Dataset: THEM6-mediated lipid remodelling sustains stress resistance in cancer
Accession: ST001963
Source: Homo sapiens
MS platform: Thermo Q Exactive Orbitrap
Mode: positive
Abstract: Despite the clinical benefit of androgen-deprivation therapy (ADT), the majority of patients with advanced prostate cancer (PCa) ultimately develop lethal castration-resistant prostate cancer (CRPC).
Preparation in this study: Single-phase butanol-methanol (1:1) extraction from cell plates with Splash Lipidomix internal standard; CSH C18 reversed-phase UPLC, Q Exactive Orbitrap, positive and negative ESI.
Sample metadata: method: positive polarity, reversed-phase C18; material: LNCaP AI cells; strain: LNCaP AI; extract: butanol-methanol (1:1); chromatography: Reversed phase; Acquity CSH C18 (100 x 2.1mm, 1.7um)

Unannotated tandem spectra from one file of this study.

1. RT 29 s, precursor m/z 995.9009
{"mz": [415.2516,441.2737,502.3191,529.3190,618.3824,656.9056,740.4715,750.8973,766.4758,767.4866,811.4955,986.6036,987.6094],
 "intensity": [57,73,59,74,63,70,58,58,60,64,63,58,100]}

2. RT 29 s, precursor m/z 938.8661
{"mz": [414.2708,415.2549,441.2705,459.2852,503.3142,529.3221,546.3554,573.3470,590.3791,591.3608,617.3766,661.4121,679.4175,705.4205,722.4634,723.4459,784.4882,810.5110,811.5035,854.5370,855.5192,899.5494,916.5748],
 "intensity": [48,100,51,50,49,43,33,41,93,42,35,31,36,31,34,39,48,45,36,44,40,32,34]}

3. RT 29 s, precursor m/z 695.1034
{"mz": [415.2565,441.2711,459.2817,520.3387,652.4041],
 "intensity": [100,63,85,60,76]}

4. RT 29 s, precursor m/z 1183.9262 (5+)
{"mz": [413.0291,713.0816,912.0436,941.5544,973.6201,1075.6753,1250.7581,1506.5990,1919.0240,2278.4834,2818.4624,3746.7402],
 "intensity": [52,57,64,63,62,100,80,70,72,86,85,82]}

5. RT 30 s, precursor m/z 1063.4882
{"mz": [414.2683,415.2575,441.2720,480.7327,485.2975,502.3232,514.1665,529.3198,567.0405,590.1223,590.3785,635.3849,678.4344,705.4334,749.4556,766.4783,767.4719,811.5003,854.5350,881.5439,899.5563,943.5876,960.5927,987.6060,1030.6627,1031.6289],
 "intensity": [50,40,100,31,62,61,29,60,35,39,44,43,41,36,34,47,45,34,47,50,38,42,39,57,37,44]}

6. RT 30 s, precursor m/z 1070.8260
{"mz": [414.2737,415.2550,439.2559,441.2719,458.2946,485.3000,529.3224,573.3473,635.3884,661.3931,679.4177,722.4612,766.4929,811.4931,828.5172,854.5232,865.1186,899.5436,943.5809,960.6125,986.6175,987.6089,1004.6066,1031.6292,1061.6747],
 "intensity": [27,36,44,100,43,40,85,33,26,26,27,33,34,29,52,38,31,42,43,31,43,37,29,40,35]}

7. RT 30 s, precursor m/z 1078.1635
{"mz": [414.2698,415.2544,441.2730,458.2958,485.2962,503.3079,546.3536,547.3367,573.3496,590.3775,617.3701,634.4042,639.5900,679.4221,723.4449,749.4471,767.4756,811.4938,854.5414,904.1952,942.5834,943.5806,987.6133,1030.6227,1031.6338,1074.6720],
 "intensity": [45,38,100,26,31,23,53,34,32,29,38,31,28,34,32,30,38,32,36,30,40,36,40,32,54,28]}

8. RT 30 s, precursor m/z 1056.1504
{"mz": [415.2560,441.2725,458.2946,459.2840,485.2982,502.3228,503.3114,529.3201,543.2574,546.3491,547.3408,590.3691,591.3649,634.4011,723.4565,768.4562,840.1025,854.5351,855.5330,872.5485,898.5695,899.5546,942.5875,986.6133,987.6091,1030.6311,1046.6503],
 "intensity": [44,65,30,39,60,52,35,100,29,31,37,43,36,32,39,31,37,64,55,48,36,47,41,39,64,62,40]}

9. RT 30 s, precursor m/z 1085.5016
{"mz": [414.2719,415.2546,441.2703,458.3014,459.2808,483.2853,485.2990,502.3276,503.3109,529.3290,546.3513,547.3453,603.3788,750.9128,767.4678,811.4990,828.5162,854.5308,899.5566,901.5298,1004.6257,1074.6742],
 "intensity": [28,42,100,33,34,31,34,36,33,50,34,36,31,32,28,39,29,30,35,31,44,33]}

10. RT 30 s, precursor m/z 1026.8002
{"mz": [414.2718,415.2566,441.2694,458.2962,459.2856,476.3030,485.2924,503.3050,531.3258,546.3499,547.3355,573.3552,635.4053,661.4044,678.4254,722.4495,767.4716,823.9445,854.5313,898.5705,916.5707,986.6146,988.6210],
 "intensity": [33,56,27,100,27,30,40,31,30,36,29,64,29,36,44,55,31,36,42,46,43,49,34]}

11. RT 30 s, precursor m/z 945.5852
{"mz": [414.2738,415.2550,441.2699,459.2861,485.2963,503.3119,627.1474,634.4026,650.4016,678.4315,679.4097,749.4528,766.4836,767.4774,943.5903],
 "intensity": [28,46,100,28,39,43,22,35,30,33,26,28,38,31,34]}

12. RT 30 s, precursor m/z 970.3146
{"mz": [414.2698,415.2557,439.2474,441.2704,455.6958,459.2829,485.2987,500.9161,529.3331,617.3683,679.4258,766.4802,779.9810,782.4828,916.5714],
 "intensity": [53,72,56,100,54,54,81,46,68,56,78,54,55,67,73]}

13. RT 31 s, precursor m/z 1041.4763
{"mz": [414.2708,415.2559,424.2580,441.2674,485.2983,502.3247,573.3546,591.3732,612.4939,723.4489,724.4400,767.4724,854.5344,855.5185,899.5566,960.5601,984.2944],
 "intensity": [47,41,30,100,42,47,29,39,31,36,30,38,41,38,37,32,33]}

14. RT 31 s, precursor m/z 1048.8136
{"mz": [415.2591,441.2680,459.2829,476.3115,485.3024,495.6027,503.3143,503.4030,546.3494,547.3384,597.3428,634.3987,679.4186,722.4507,766.4840,776.9725,898.5505,899.5524,986.5980],
 "intensity": [40,100,37,24,41,25,36,20,32,34,28,28,35,35,32,26,38,46,31]}

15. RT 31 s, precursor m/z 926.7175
{"mz": [414.2613,415.2551,439.2480,441.2689,459.2820,475.3851,499.7628,503.3161,520.3370,529.3244,784.4965,808.4851,810.5077,854.5299,855.5053,898.5481],
 "intensity": [43,66,57,55,60,48,48,48,49,65,68,50,100,69,59,63]}

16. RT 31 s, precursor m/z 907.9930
{"mz": [400.0668,414.2725,415.2528,459.2827,485.2967,503.3109,547.3348,617.3771,767.4719,809.9537,899.5634,900.5703],
 "intensity": [45,52,100,83,70,89,81,63,52,62,53,72]}

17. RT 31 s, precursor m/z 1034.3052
{"mz": [414.2714,421.2330,441.2723,459.2879,485.2963,502.3229,503.3123,529.3211,547.3354,591.3608,678.4374,784.4991,811.5073,854.5395,923.0202,942.5971,943.5817,960.6021,987.6069,1031.6317],
 "intensity": [58,50,100,82,96,65,53,59,52,54,54,64,61,78,51,96,60,69,65,51]}

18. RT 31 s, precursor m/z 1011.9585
{"mz": [414.2762,415.2586,441.2710,459.2865,481.8998,503.3068,529.3161,546.3488,591.3699,810.5095,943.5699,987.6036],
 "intensity": [49,68,74,49,58,62,59,66,52,60,63,100]}

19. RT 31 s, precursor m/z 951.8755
{"mz": [440.6200,458.2993,460.9074,514.8121,541.6729,829.5555,855.5255,872.5313,916.5773],
 "intensity": [82,79,86,100,79,88,93,87,86]}

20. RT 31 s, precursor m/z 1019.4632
{"mz": [414.2719,441.2690,460.2853,485.2945,525.9340,555.2251,591.3690,613.7077,679.4119],
 "intensity": [91,100,54,91,54,51,70,53,83]}

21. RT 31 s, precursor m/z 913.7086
{"mz": [411.7306,414.2658,441.2723,459.2827,485.2950,547.3376,595.8657],
 "intensity": [60,64,75,100,90,87,62]}

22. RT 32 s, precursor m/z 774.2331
{"mz": [415.2576,459.2824,505.4361,562.3469,652.4182,698.7581],
 "intensity": [79,87,88,92,100,89]}

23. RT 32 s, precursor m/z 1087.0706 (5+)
{"mz": [722.5847,792.6755,895.9390,1199.7727,3149.1377,4264.0439],
 "intensity": [60,65,59,74,78,100]}

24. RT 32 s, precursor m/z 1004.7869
{"mz": [421.6984,431.2357,439.7432,451.6054,485.2961,511.9231,664.6536,928.4952],
 "intensity": [72,70,78,75,90,97,86,100]}

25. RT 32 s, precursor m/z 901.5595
{"mz": [414.2722,415.2534,459.2832,547.3361,634.4056,635.3954,652.4109,673.1538,749.4596,784.4998,810.5121],
 "intensity": [90,77,77,76,69,100,78,70,77,71,91]}

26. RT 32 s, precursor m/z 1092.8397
{"mz": [415.2582,485.2956,504.6818,529.3268,722.4576,864.1074],
 "intensity": [100,87,80,93,95,71]}

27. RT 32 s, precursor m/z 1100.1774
{"mz": [657.5626,1080.8716,1094.6104],
 "intensity": [72,84,100]}

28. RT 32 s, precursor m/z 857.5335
{"mz": [415.2546,443.4496,444.3488,459.2806,547.3371,623.3897,678.7085,743.4722],
 "intensity": [71,68,58,100,64,69,60,68]}

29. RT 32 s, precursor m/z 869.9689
{"mz": [415.2552,546.8354,581.7759,584.4717],
 "intensity": [100,79,76,84]}

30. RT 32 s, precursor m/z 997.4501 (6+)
{"mz": [428.4725,483.3559,590.3757,855.5218,916.5773,1063.1433,1083.8796,1229.7623,1901.0044,2502.4456,3390.6470,5128.1440],
 "intensity": [58,65,69,85,81,85,66,99,84,90,90,100]}

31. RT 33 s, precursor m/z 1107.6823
{"mz": [422.2180,499.3209,522.3451,570.7791,590.0327,658.7701],
 "intensity": [78,100,85,80,78,79]}

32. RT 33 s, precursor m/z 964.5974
{"mz": [439.3499,579.2162,727.0917,957.0731],
 "intensity": [88,98,100,96]}

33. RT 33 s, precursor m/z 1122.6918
{"mz": [466.1092,542.7380],
 "intensity": [100,98]}

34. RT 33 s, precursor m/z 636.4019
{"mz": [417.3706,452.6641,457.1807,459.2820,503.3111,598.0607,612.9595],
 "intensity": [81,77,100,93,88,92,92]}

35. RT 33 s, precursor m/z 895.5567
{"mz": [428.4377,473.5060,516.2311,541.0963,667.2012],
 "intensity": [76,87,100,77,80]}

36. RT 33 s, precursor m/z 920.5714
{"mz": [461.0876,614.5132,621.0095,670.1642,795.1278,851.7694],
 "intensity": [92,89,99,99,100,100]}

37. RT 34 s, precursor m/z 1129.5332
{"mz": [418.1626,494.2419,700.0368,951.9459],
 "intensity": [92,89,98,100]}

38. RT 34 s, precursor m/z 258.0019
{"mz": [86.0963,104.1068,124.9995,184.0730],
 "intensity": [3,100,4,4]}

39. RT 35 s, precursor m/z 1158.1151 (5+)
{"mz": [412.3770,423.7066,543.4236,555.1038,965.1929,1019.9093,1091.1993,1820.5829,2549.3293],
 "intensity": [59,71,68,58,87,83,77,100,86]}

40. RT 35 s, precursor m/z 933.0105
{"mz": [604.6802,728.6346,742.7736,765.5729,919.5386],
 "intensity": [78,97,92,100,94]}
